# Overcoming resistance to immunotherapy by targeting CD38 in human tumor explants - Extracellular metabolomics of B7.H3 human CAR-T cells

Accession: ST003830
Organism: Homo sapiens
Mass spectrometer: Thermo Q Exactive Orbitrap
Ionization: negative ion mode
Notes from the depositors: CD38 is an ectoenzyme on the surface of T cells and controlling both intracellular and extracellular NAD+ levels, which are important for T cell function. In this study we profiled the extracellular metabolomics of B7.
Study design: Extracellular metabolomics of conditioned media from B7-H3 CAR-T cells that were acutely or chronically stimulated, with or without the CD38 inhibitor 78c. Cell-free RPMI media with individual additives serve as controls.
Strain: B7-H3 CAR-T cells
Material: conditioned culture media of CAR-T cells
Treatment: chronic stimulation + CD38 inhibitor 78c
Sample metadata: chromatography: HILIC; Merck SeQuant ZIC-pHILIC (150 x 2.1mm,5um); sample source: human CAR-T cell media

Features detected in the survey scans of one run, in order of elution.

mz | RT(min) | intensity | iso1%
107.036 | 0.19 | 6.2e5 | -
122.036 | 0.19 | 2.7e5 | -
136.051 | 0.19 | 2.7e5 | -
121.052 | 0.19 | 2.5e5 | -
145.052 | 0.19 | 2.5e5 | -
143.915 | 0.31 | 3.8e5 | -
95.980 | 0.47 | 8.3e5 | -
116.928 | 0.53 | 2.1e6 | -
192.911 | 0.59 | 3.0e5 | -
100.985 | 0.65 | 1.1e6 | -
96.977 | 0.71 | 6.3e5 | -
116.928 | 0.77 | 2.2e6 | -
273.882 | 0.89 | 2.7e5 | -
95.980 | 0.91 | 8.7e5 | -
272.882 | 0.93 | 1.3e6 | -
166.054 | 0.95 | 1.6e6 | -
96.977 | 1.19 | 6.1e5 | -
166.054 | 1.25 | 1.6e6 | -
116.928 | 1.31 | 1.9e6 | -
166.054 | 1.43 | 1.7e6 | -
116.928 | 1.43 | 1.7e6 | -
100.985 | 1.57 | 1.2e6 | -
287.142 | 1.57 | 1.0e6 | 33
655.421 | 1.57 | 4.6e5 | 42
915.600 | 1.57 | 2.7e5 | 61
116.928 | 1.59 | 1.7e6 | -
280.134 | 1.59 | 8.2e5 | -
697.293 | 1.59 | 5.5e5 | 46
489.276 | 1.61 | 4.0e5 | -
499.148 | 1.61 | 3.1e5 | -
569.243 | 1.63 | 3.1e5 | -
485.281 | 1.63 | 2.8e5 | -
846.589 | 1.63 | 2.6e5 | -
421.226 | 1.65 | 1.4e6 | 22
868.573 | 1.65 | 3.8e5 | 54
467.303 | 1.65 | 3.3e5 | -
258.121 | 1.65 | 3.0e5 | -
272.118 | 1.67 | 1.5e6 | 29
274.123 | 1.67 | 1.5e6 | 28
465.288 | 1.67 | 8.7e5 | 26
311.294 | 1.67 | 7.1e5 | -
313.077 | 1.67 | 6.4e5 | -
547.259 | 1.67 | 4.9e5 | 22
393.277 | 1.67 | 4.0e5 | -
194.939 | 1.67 | 3.2e5 | -
397.226 | 1.67 | 3.1e5 | -
401.307 | 1.67 | 2.5e5 | -
259.110 | 1.69 | 2.4e6 | 25
266.118 | 1.69 | 7.6e5 | -
451.272 | 1.69 | 7.5e5 | -
820.572 | 1.69 | 6.4e5 | 44
388.155 | 1.69 | 5.3e5 | 37
134.894 | 1.69 | 4.9e5 | -
671.143 | 1.69 | 4.5e5 | -
329.248 | 1.69 | 4.3e5 | -
221.085 | 1.69 | 3.8e5 | -
353.215 | 1.69 | 2.6e5 | -
351.160 | 1.69 | 2.6e5 | -
260.108 | 1.69 | 2.5e5 | -
870.587 | 1.69 | 2.5e5 | -
222.092 | 1.69 | 2.5e5 | -
106.041 | 1.71 | 2.3e6 | -
232.924 | 1.71 | 1.9e6 | -
327.232 | 1.71 | 1.7e6 | 26
163.062 | 1.71 | 1.3e6 | -
122.036 | 1.71 | 1.3e6 | -
145.051 | 1.71 | 1.3e6 | -
154.947 | 1.71 | 1.3e6 | -
121.052 | 1.71 | 1.0e6 | -
269.248 | 1.71 | 8.8e5 | 25
109.040 | 1.71 | 8.8e5 | -
175.062 | 1.71 | 8.3e5 | -
134.036 | 1.71 | 7.8e5 | -
96.977 | 1.71 | 7.5e5 | -
136.051 | 1.71 | 7.2e5 | -
118.041 | 1.71 | 6.8e5 | -
183.011 | 1.71 | 6.2e5 | -
225.132 | 1.71 | 6.2e5 | -
357.300 | 1.71 | 5.9e5 | -
310.901 | 1.71 | 5.3e5 | -
763.563 | 1.71 | 4.4e5 | 46
125.035 | 1.71 | 4.4e5 | -
137.035 | 1.71 | 3.9e5 | -
124.051 | 1.71 | 3.7e5 | -
258.103 | 1.71 | 3.6e5 | -
365.246 | 1.71 | 3.3e5 | -
457.225 | 1.71 | 3.2e5 | -
395.150 | 1.71 | 3.2e5 | -
95.025 | 1.71 | 3.1e5 | -
179.057 | 1.71 | 3.0e5 | -
173.957 | 1.71 | 2.9e5 | -
167.057 | 1.71 | 2.7e5 | -
374.244 | 1.73 | 2.3e6 | 23
435.957 | 1.73 | 1.4e6 | -
281.124 | 1.73 | 9.6e5 | 30
403.306 | 1.73 | 5.4e5 | -
309.173 | 1.73 | 5.1e5 | -
329.269 | 1.73 | 4.9e5 | -
353.200 | 1.73 | 4.8e5 | -
303.232 | 1.73 | 4.5e5 | -
305.247 | 1.73 | 4.2e5 | -
280.116 | 1.73 | 3.8e5 | -
686.422 | 1.73 | 3.0e5 | -
239.148 | 1.73 | 2.5e5 | -
309.152 | 1.74 | 1.5e6 | 21
283.137 | 1.74 | 1.3e6 | 15
283.110 | 1.74 | 1.0e6 | -
279.123 | 1.74 | 7.8e5 | 20
293.142 | 1.74 | 6.7e5 | -
311.187 | 1.74 | 6.3e5 | -
485.133 | 1.74 | 6.0e5 | -
255.214 | 1.74 | 5.5e5 | -
345.243 | 1.74 | 3.8e5 | -
311.132 | 1.74 | 3.5e5 | -
451.253 | 1.74 | 3.1e5 | -
672.405 | 1.74 | 3.0e5 | -
255.123 | 1.74 | 2.5e5 | -
295.137 | 1.76 | 1.3e6 | 12
279.232 | 1.76 | 7.1e5 | -
429.194 | 1.76 | 5.2e5 | -
471.117 | 1.76 | 4.5e5 | 40
280.951 | 1.76 | 4.4e5 | -
325.147 | 1.76 | 4.2e5 | -
311.183 | 1.76 | 4.0e5 | -
347.279 | 1.76 | 3.5e5 | -
339.163 | 1.76 | 3.4e5 | -
294.146 | 1.76 | 3.2e5 | -
249.185 | 1.76 | 2.6e5 | -
255.339 | 1.76 | 2.4e5 | -
269.211 | 1.78 | 1.6e6 | 17
413.197 | 1.78 | 1.5e6 | 30
359.222 | 1.78 | 8.8e5 | 35
343.227 | 1.78 | 8.4e5 | 28
323.168 | 1.78 | 7.2e5 | 27
319.227 | 1.78 | 7.2e5 | 28
379.215 | 1.78 | 6.6e5 | 31
327.163 | 1.78 | 5.9e5 | -
241.216 | 1.78 | 5.6e5 | -
482.174 | 1.78 | 4.1e5 | -
240.058 | 1.78 | 3.9e5 | -
205.159 | 1.78 | 3.2e5 | -
269.121 | 1.78 | 2.9e5 | -
293.211 | 1.78 | 2.7e5 | -
307.137 | 1.78 | 2.7e5 | -
385.178 | 1.78 | 2.6e5 | -
269.085 | 1.78 | 2.6e5 | -
227.201 | 1.80 | 2.4e6 | 17
407.164 | 1.80 | 2.0e6 | 31
337.053 | 1.80 | 1.5e6 | 22
253.217 | 1.80 | 1.2e6 | -
189.104 | 1.80 | 6.1e5 | -
248.079 | 1.80 | 5.9e5 | -
377.199 | 1.80 | 4.2e5 | -
251.201 | 1.80 | 4.2e5 | -
341.178 | 1.80 | 3.7e5 | -
313.148 | 1.80 | 3.5e5 | -
337.238 | 1.80 | 3.3e5 | -
329.186 | 1.80 | 2.9e5 | -
277.144 | 1.82 | 2.6e6 | 19
297.243 | 1.82 | 1.7e6 | 15
223.028 | 1.82 | 1.5e6 | -
231.069 | 1.82 | 9.5e5 | -
225.185 | 1.82 | 9.2e5 | 16
293.644 | 1.82 | 8.3e5 | -
335.222 | 1.82 | 8.2e5 | -
482.293 | 1.82 | 7.2e5 | -
257.175 | 1.82 | 6.7e5 | -
299.258 | 1.82 | 6.6e5 | -
280.621 | 1.82 | 6.3e5 | -
221.154 | 1.82 | 5.3e5 | -
361.237 | 1.82 | 5.2e5 | -
333.206 | 1.82 | 5.1e5 | -
313.238 | 1.82 | 4.7e5 | -
295.227 | 1.82 | 4.5e5 | -
239.129 | 1.82 | 4.0e5 | -
255.069 | 1.82 | 3.6e5 | -
317.211 | 1.82 | 3.6e5 | -
321.243 | 1.82 | 2.5e5 | -
229.053 | 1.84 | 2.5e6 | 12
216.123 | 1.84 | 9.2e5 | 15
375.217 | 1.84 | 3.5e5 | -
213.185 | 1.84 | 3.2e5 | -
381.080 | 1.84 | 3.1e5 | -
399.220 | 1.84 | 2.7e5 | -
365.199 | 1.84 | 2.6e5 | -
294.652 | 1.84 | 2.4e5 | -
106.041 | 1.86 | 2.5e6 | -
107.036 | 1.86 | 2.0e6 | -
232.924 | 1.86 | 1.6e6 | -
271.227 | 1.86 | 1.2e6 | 25
154.947 | 1.86 | 1.0e6 | -
145.051 | 1.86 | 1.0e6 | -
197.154 | 1.86 | 7.7e5 | -
122.036 | 1.86 | 7.4e5 | -
401.087 | 1.86 | 3.8e5 | -
311.221 | 1.86 | 3.8e5 | -
283.191 | 1.86 | 3.7e5 | -
245.048 | 1.86 | 3.5e5 | -
243.196 | 1.86 | 3.5e5 | -
274.047 | 1.86 | 3.3e5 | -
267.195 | 1.86 | 2.6e5 | -
185.154 | 1.88 | 2.0e6 | -
285.043 | 1.88 | 4.8e5 | -
315.253 | 1.88 | 4.1e5 | -
241.180 | 1.88 | 2.9e5 | -
365.117 | 1.90 | 2.7e6 | -
257.048 | 1.90 | 2.1e6 | 13
353.233 | 1.90 | 1.1e6 | -
377.233 | 1.90 | 8.5e5 | 24
281.560 | 1.90 | 8.2e5 | -
351.126 | 1.90 | 7.4e5 | -
501.215 | 1.90 | 6.9e5 | -
279.629 | 1.90 | 5.5e5 | -
351.217 | 1.90 | 5.2e5 | -
353.048 | 1.90 | 4.5e5 | -
604.328 | 1.90 | 3.7e5 | -
209.154 | 1.90 | 2.4e5 | -
181.053 | 1.92 | 2.5e6 | -
231.032 | 1.92 | 2.3e6 | -
290.996 | 1.92 | 1.1e6 | -
412.169 | 1.92 | 8.3e5 | -
167.107 | 1.92 | 4.7e5 | -
241.054 | 1.92 | 3.6e5 | -
556.325 | 1.92 | 3.0e5 | -
253.144 | 1.92 | 2.7e5 | -
213.022 | 1.94 | 2.3e6 | -
385.074 | 1.94 | 1.0e6 | -
166.040 | 1.94 | 1.0e6 | -
351.184 | 1.94 | 8.1e5 | -
379.248 | 1.94 | 6.9e5 | -
347.106 | 1.94 | 5.6e5 | -
285.206 | 1.94 | 5.1e5 | -
175.088 | 1.94 | 4.2e5 | -
249.031 | 1.96 | 2.5e6 | -
645.267 | 1.96 | 1.9e6 | 45
329.233 | 1.96 | 1.5e6 | -
149.009 | 1.96 | 9.2e5 | -
185.118 | 1.96 | 7.6e5 | -
483.168 | 1.97 | 1.9e6 | 26
192.077 | 1.97 | 1.5e6 | -
631.252 | 1.97 | 1.1e6 | -
705.147 | 1.97 | 8.8e5 | -
174.038 | 1.99 | 1.6e6 | -
659.283 | 1.99 | 1.3e6 | -
369.068 | 1.99 | 1.2e6 | -
507.055 | 1.99 | 9.0e5 | -
167.037 | 1.99 | 8.5e5 | -
169.123 | 1.99 | 7.6e5 | -
544.178 | 1.99 | 7.0e5 | -
151.039 | 1.99 | 5.7e5 | -
91.740 | 1.99 | 4.9e5 | -
83.274 | 2.01 | 2.2e6 | -
74.005 | 2.01 | 1.9e6 | -
74.246 | 2.01 | 1.7e6 | -
149.043 | 2.01 | 1.5e6 | -
228.126 | 2.01 | 1.1e6 | -
74.245 | 2.01 | 9.5e5 | -
227.038 | 2.01 | 9.0e5 | -
99.986 | 2.01 | 7.7e5 | -
201.113 | 2.01 | 6.3e5 | -
74.356 | 2.01 | 6.0e5 | -
72.277 | 2.01 | 5.4e5 | -
74.356 | 2.01 | 5.2e5 | -
305.096 | 2.03 | 1.8e6 | -
396.086 | 2.03 | 8.0e5 | -
782.407 | 2.03 | 7.0e5 | -
289.087 | 2.05 | 1.5e6 | -
192.121 | 2.05 | 1.4e6 | -
433.047 | 2.05 | 1.0e6 | -
158.027 | 2.05 | 8.8e5 | -
333.255 | 2.05 | 8.0e5 | -
71.991 | 2.05 | 4.5e5 | -
199.006 | 2.07 | 2.5e6 | -
155.107 | 2.07 | 8.6e5 | -
287.085 | 2.07 | 8.0e5 | -
197.081 | 2.09 | 2.5e6 | -
128.017 | 2.09 | 1.4e6 | -
323.106 | 2.09 | 1.1e6 | -
242.175 | 2.09 | 1.1e6 | -
190.033 | 2.09 | 1.0e6 | -
172.007 | 2.09 | 8.6e5 | -
615.233 | 2.09 | 8.0e5 | -
177.030 | 2.09 | 5.2e5 | -
185.097 | 2.11 | 1.9e6 | 20
141.092 | 2.11 | 9.5e5 | -
233.092 | 2.11 | 7.8e5 | -
143.071 | 2.11 | 6.9e5 | -
329.093 | 2.11 | 6.7e5 | -
329.648 | 2.11 | 4.7e5 | -
257.239 | 2.11 | 4.1e5 | -
373.083 | 2.11 | 3.1e5 | -
261.106 | 2.11 | 3.0e5 | -
347.243 | 2.13 | 1.5e6 | 24
495.125 | 2.13 | 1.2e6 | -
521.104 | 2.13 | 1.1e6 | 37
263.627 | 2.13 | 8.1e5 | -
319.227 | 2.13 | 6.4e5 | -
170.073 | 2.13 | 4.7e5 | -
180.030 | 2.13 | 4.4e5 | -
209.129 | 2.13 | 4.4e5 | -
168.102 | 2.13 | 3.3e5 | -
343.088 | 2.13 | 3.2e5 | -
282.057 | 2.13 | 2.6e5 | -
107.050 | 2.15 | 2.3e6 | -
514.283 | 2.15 | 2.1e6 | 28
142.099 | 2.15 | 8.2e5 | -
188.006 | 2.15 | 6.3e5 | -
173.118 | 2.15 | 4.8e5 | -
165.103 | 2.15 | 4.8e5 | -
285.206 | 2.15 | 3.9e5 | -
159.084 | 2.15 | 2.6e5 | -
171.102 | 2.17 | 1.5e6 | -
319.075 | 2.17 | 9.4e5 | -
301.120 | 2.17 | 8.1e5 | -
242.012 | 2.17 | 8.1e5 | -
159.102 | 2.17 | 7.8e5 | -
115.076 | 2.17 | 7.2e5 | -
613.154 | 2.17 | 5.1e5 | -
155.086 | 2.17 | 4.8e5 | -
461.141 | 2.17 | 4.7e5 | -
196.097 | 2.17 | 4.7e5 | -
283.191 | 2.17 | 3.9e5 | -
248.092 | 2.18 | 2.5e6 | -
464.301 | 2.18 | 2.0e6 | 29
297.133 | 2.18 | 1.6e6 | 19
349.085 | 2.18 | 1.4e6 | 18
506.159 | 2.18 | 1.2e6 | 25
195.113 | 2.18 | 1.1e6 | -
147.056 | 2.18 | 1.1e6 | -
157.086 | 2.18 | 1.1e6 | -
487.120 | 2.18 | 8.6e5 | -
127.076 | 2.18 | 6.2e5 | -
684.218 | 2.18 | 6.1e5 | -
391.124 | 2.18 | 5.9e5 | -
381.210 | 2.18 | 5.2e5 | -
145.087 | 2.18 | 5.1e5 | -
285.125 | 2.18 | 4.5e5 | -
300.157 | 2.18 | 4.2e5 | -
149.071 | 2.18 | 4.2e5 | -
190.050 | 2.18 | 4.0e5 | -
199.769 | 2.18 | 3.9e5 | -
137.072 | 2.18 | 3.6e5 | -
221.154 | 2.18 | 3.6e5 | -
229.097 | 2.18 | 3.4e5 | -
80.965 | 2.18 | 3.4e5 | -
186.092 | 2.18 | 3.4e5 | -
408.123 | 2.18 | 3.2e5 | -
185.027 | 2.18 | 3.2e5 | -
200.986 | 2.18 | 3.0e5 | -
511.101 | 2.18 | 3.0e5 | -
418.041 | 2.18 | 2.9e5 | -
233.038 | 2.18 | 2.9e5 | -
512.267 | 2.18 | 2.9e5 | -
207.040 | 2.18 | 2.9e5 | -
238.127 | 2.18 | 2.9e5 | -
313.119 | 2.18 | 2.8e5 | -
175.024 | 2.18 | 2.7e5 | -
297.170 | 2.18 | 2.4e5 | -
714.181 | 2.20 | 2.7e6 | 41
504.147 | 2.20 | 2.2e6 | 23
538.131 | 2.20 | 1.6e6 | 26
245.129 | 2.20 | 1.4e6 | -
473.203 | 2.20 | 1.2e6 | 28
178.087 | 2.20 | 1.1e6 | -
174.055 | 2.20 | 1.0e6 | -
152.108 | 2.20 | 1.0e6 | -
372.099 | 2.20 | 8.2e5 | -
255.630 | 2.20 | 8.2e5 | -
464.185 | 2.20 | 6.8e5 | -
208.043 | 2.20 | 6.5e5 | -
215.092 | 2.20 | 6.3e5 | -
231.589 | 2.20 | 5.6e5 | -
386.208 | 2.20 | 5.3e5 | -
477.117 | 2.20 | 5.0e5 | -
279.080 | 2.20 | 5.0e5 | -
247.108 | 2.20 | 4.7e5 | -
273.170 | 2.20 | 3.9e5 | -
170.118 | 2.20 | 3.7e5 | -
154.087 | 2.20 | 3.7e5 | -
230.639 | 2.20 | 3.6e5 | -
163.076 | 2.20 | 3.6e5 | -
178.027 | 2.20 | 3.3e5 | -
462.285 | 2.20 | 2.9e5 | -
548.145 | 2.20 | 2.8e5 | -
317.114 | 2.20 | 2.6e5 | -
79.957 | 2.20 | 2.6e5 | -
320.088 | 2.20 | 2.5e5 | -
236.092 | 2.22 | 9.8e5 | -
213.124 | 2.22 | 6.8e5 | -
588.176 | 2.22 | 5.7e5 | -
184.097 | 2.22 | 4.5e5 | -
151.984 | 2.22 | 3.4e5 | -
237.087 | 2.22 | 2.8e5 | -
467.654 | 2.22 | 2.7e5 | -
571.150 | 2.22 | 2.6e5 | -
202.108 | 2.24 | 1.8e6 | -
107.036 | 2.24 | 8.7e5 | -
106.041 | 2.24 | 6.1e5 | -
132.056 | 2.24 | 4.6e5 | -
232.924 | 2.24 | 3.9e5 | -
